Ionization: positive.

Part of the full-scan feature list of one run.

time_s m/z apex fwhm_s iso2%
927 605.566 1.7e1 4 -
927 102.125 1.3e1 7 -
927 599.392 1.2e1 4 -
927 576.540 4.2e1 5 -
927 335.308 3.2e1 5 -
927 607.575 2.6e1 4 -
927 927.222 1.8e1 5 -
927 457.349 1.8e1 7 -
927 447.253 1.3e1 6 -
928 564.552 5.4e1 9 -
928 590.562 3.6e1 7 -
928 560.528 3.3e1 4 -
928 539.524 2.2e1 3 -
928 690.671 2.2e1 4 -
928 224.988 1.4e1 5 -
928 676.659 2.3e1 3 -
928 518.485 1.8e1 5 -
928 489.356 1.1e1 5 -
929 632.614 3.6e1 8 -
929 733.437 2.4e1 3 -
929 546.499 2.3e1 7 -
929 449.260 2.2e1 4 -
929 541.550 1.8e1 5 -
929 527.532 1.6e1 5 -
929 185.987 1.1e1 5 -
930 664.657 3.3e1 7 -
930 508.484 3.1e1 16 -
930 596.611 2.9e1 2 -
930 609.611 2.3e1 2 -
930 551.518 2.2e1 4 -
930 102.130 1.2e1 5 -
930 648.629 4.3e1 8 -
930 576.548 3.7e1 4 -
930 456.441 1.3e1 6 -
931 568.569 4.5e1 4 -
931 620.603 4.2e1 5 -
931 577.551 3.2e1 6 -
931 574.539 2.8e1 7 -
931 635.620 2.0e1 3 -
931 672.631 1.6e1 4 -
